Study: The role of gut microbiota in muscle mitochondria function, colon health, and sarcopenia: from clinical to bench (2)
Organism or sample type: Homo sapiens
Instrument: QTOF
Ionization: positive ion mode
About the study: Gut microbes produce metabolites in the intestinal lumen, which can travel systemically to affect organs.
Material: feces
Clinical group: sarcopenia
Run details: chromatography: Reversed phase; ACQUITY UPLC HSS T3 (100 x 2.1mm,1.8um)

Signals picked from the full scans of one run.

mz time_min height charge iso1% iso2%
421.259 4.03 8.8e2 - - -
423.737 4.03 8.7e2 2 50 -
321.168 4.03 4.7e2 - - -
334.165 4.03 4.7e2 - - -
295.188 4.03 4.3e2 - - -
257.174 4.03 2.8e2 - - -
273.167 4.04 7.9e2 - - -
378.154 4.04 7.0e2 - - -
288.180 4.04 4.6e2 - - -
214.988 4.04 3.5e2 - - -
367.116 4.05 4.7e2 - - -
556.306 4.05 4.5e2 - - -
362.159 4.05 3.1e2 - - -
572.807 4.06 1.1e3 2 55 -
383.109 4.06 9.1e2 - - -
553.830 4.06 8.2e2 2 53 -
575.285 4.06 5.4e2 - - -
401.262 4.06 8.6e2 - - -
176.070 4.06 8.4e2 - - -
403.741 4.06 7.4e2 - - -
324.122 4.06 7.1e2 - - -
789.441 4.06 6.5e2 - - -
340.118 4.06 5.2e2 - - -
400.138 4.06 5.0e2 - - -
398.122 4.06 3.7e2 - - -
244.028 4.07 7.9e2 - - -
263.121 4.07 5.5e2 - - -
134.060 4.07 5.3e2 - - -
91.055 4.07 4.2e2 - - -
208.060 4.07 4.1e2 - - -
556.809 4.07 3.1e2 - - -
291.113 4.08 9.6e2 - - -
349.117 4.08 8.0e2 - - -
206.081 4.08 6.8e2 - - -
333.123 4.08 5.9e2 - - -
361.118 4.08 5.8e2 - - -
275.118 4.08 5.6e2 - - -
367.186 4.08 4.4e2 - - -
285.054 4.08 3.8e2 - - -
77.039 4.08 3.1e2 - - -
610.334 4.09 5.1e2 - - -
307.108 4.09 4.9e2 - - -
118.066 4.09 4.4e2 - - -
868.508 4.10 7.4e2 - - -
443.272 4.10 6.8e2 - - -
445.750 4.10 5.1e2 - - -
269.137 4.11 3.9e2 - - -
309.130 4.11 2.7e2 - - -
594.820 4.11 1.2e3 2 67 -
575.843 4.11 8.2e2 2 54 -
597.299 4.11 8.1e2 2 58 -
109.101 4.11 7.3e2 - - -
578.320 4.11 6.1e2 - - -
193.122 4.11 4.7e2 - - -
246.065 4.12 4.2e2 - - -
423.274 4.13 7.3e2 2 48 -
828.514 4.14 7.7e2 - - -
425.753 4.14 7.1e2 - - -
375.129 4.14 3.5e2 - - -
314.195 4.14 2.4e2 - - -
164.070 4.15 7.8e2 - - -
339.178 4.15 4.5e2 - - -
141.090 4.15 3.1e2 - - -
619.310 4.16 8.2e2 2 65 -
597.855 4.16 6.6e2 2 73 -
295.188 4.16 6.1e2 - - -
465.287 4.16 5.3e2 - - -
205.122 4.16 2.6e2 - - -
491.260 4.17 4.8e2 - - -
227.127 4.17 3.9e2 - - -
467.763 4.17 3.7e2 - - -
600.334 4.17 3.6e2 2 80 -
319.153 4.18 3.5e2 - - -
263.126 4.18 2.9e2 - - -
197.154 4.19 3.2e2 - - -
445.287 4.20 7.1e2 - - -
102.969 4.20 4.9e2 - - -
314.280 4.21 8.1e2 - - -
447.766 4.21 6.1e2 - - -
213.149 4.21 3.4e2 - - -
71.953 4.21 3.2e2 - - -
641.324 4.21 8.7e2 2 63 -
262.982 4.21 5.5e2 - - -
619.867 4.21 5.4e2 2 72 -
338.967 4.22 4.2e2 - - -
159.992 4.22 3.4e2 - - -
622.346 4.22 2.8e2 - - -
237.148 4.23 5.9e2 - - -
195.138 4.23 4.2e2 - - -
130.159 4.23 3.0e2 - - -
381.200 4.24 5.6e2 - - -
635.305 4.26 8.3e2 - - -
663.337 4.26 7.4e2 2 72 -
177.948 4.26 2.9e2 - - -
223.025 4.26 6.9e2 - - -
74.932 4.26 3.4e2 - - -
141.023 4.27 9.6e2 - - -
299.011 4.27 8.6e2 - - -
182.049 4.27 5.5e2 - - -
107.967 4.27 4.3e2 - - -
265.024 4.28 5.4e2 - - -
682.872 4.30 1.3e3 2 58 -
383.217 4.30 6.2e2 - - -
663.894 4.30 4.3e2 - - -
722.391 4.30 3.1e2 - - -
685.350 4.31 7.2e2 2 70 -
491.792 4.31 4.4e2 - - -
304.154 4.32 7.8e2 - - -
57.071 4.32 6.0e2 - - -
205.049 4.33 8.0e2 - - -
83.086 4.33 5.1e2 - - -
405.245 4.33 4.0e2 - - -
312.145 4.33 3.9e2 - - -
704.885 4.34 9.7e2 2 65 -
101.096 4.34 7.0e2 - - -
707.363 4.34 6.3e2 2 87 -
343.103 4.34 4.7e2 - - -
283.083 4.34 4.2e2 - - -
201.087 4.35 6.6e2 - - -
55.055 4.35 5.6e2 - - -
491.260 4.35 4.9e2 - - -
325.128 4.36 9.4e2 - - -
289.107 4.36 9.0e2 - - -
247.096 4.36 3.7e2 - - -
287.233 4.37 1.2e3 - - -
729.376 4.37 4.1e2 2 87 -
721.389 4.38 1.2e3 2 76 -
468.249 4.38 7.5e2 - - -
726.898 4.38 7.4e2 2 70 -
353.206 4.38 7.2e2 - - -
256.227 4.38 5.8e2 - - -
245.123 4.38 4.4e2 - - -
145.018 4.38 3.1e2 - - -
359.157 4.39 9.4e2 - - -
337.173 4.39 8.5e2 - - -
264.076 4.39 6.4e2 - - -
383.110 4.40 1.2e3 - - -
378.154 4.40 3.8e2 - - -
99.044 4.40 2.8e2 - - -
743.402 4.41 8.9e2 2 74 -
748.911 4.42 5.2e2 2 102 -
234.999 4.42 4.0e2 - - -
253.180 4.42 3.8e2 - - -
470.264 4.43 1.2e3 1 30 -
609.327 4.43 7.0e2 - - -
302.987 4.43 4.1e2 - - -
595.347 4.43 3.8e2 - - -
309.168 4.43 2.9e2 - - -
113.060 4.44 3.4e2 - - -
770.924 4.44 3.4e2 - - -
241.144 4.44 2.8e2 - - -
339.190 4.45 1.3e3 - - -
804.987 4.45 8.0e2 - - -
210.112 4.45 6.1e2 - - -
377.143 4.45 5.5e2 - - -
335.196 4.45 5.1e2 - - -
255.159 4.45 3.4e2 - - -
307.152 4.45 2.6e2 - - -
323.184 4.45 2.6e2 - - -
361.092 4.45 1.0e3 - - -
349.198 4.45 6.5e2 - - -
355.185 4.46 8.1e2 - - -
765.415 4.46 5.1e2 2 80 -
826.999 4.47 4.6e2 - - -
697.079 4.47 3.6e2 - - -
163.093 4.48 9.2e2 - - -
162.087 4.48 7.1e2 - - -
495.280 4.48 5.9e2 - - -
135.098 4.48 5.8e2 - - -
164.103 4.48 3.2e2 - - -
472.292 4.49 7.6e2 - - -
258.130 4.49 5.5e2 - - -
134.091 4.49 5.4e2 - - -
711.420 4.49 4.0e2 3 111 -
787.427 4.49 3.9e2 - - -
282.210 4.49 3.6e2 - - -
107.967 4.49 3.1e2 - - -
304.120 4.50 1.2e3 - - -
282.138 4.50 9.8e2 - - -
319.153 4.50 3.4e2 - - -
724.777 4.50 3.2e2 - - -
306.263 4.51 5.3e2 - - -
82.998 4.51 4.6e2 - - -
726.096 4.51 4.1e2 3 104 -
72.938 4.51 3.7e2 - - -
804.485 4.52 1.0e3 1 38 -
611.342 4.52 8.6e2 - - -
806.964 4.52 8.1e2 2 80 -
543.989 4.52 4.4e2 - - -
361.172 4.53 1.1e3 - - -
182.081 4.53 9.2e2 - - -
164.070 4.53 5.3e2 - - -
740.771 4.53 4.0e2 3 89 -
241.143 4.53 4.0e2 - - -
394.185 4.54 5.3e2 - - -
609.326 4.54 5.0e2 - - -
333.180 4.54 3.0e2 - - -
826.498 4.55 5.9e2 - - -
113.060 4.55 4.2e2 - - -
175.028 4.55 4.0e2 - - -
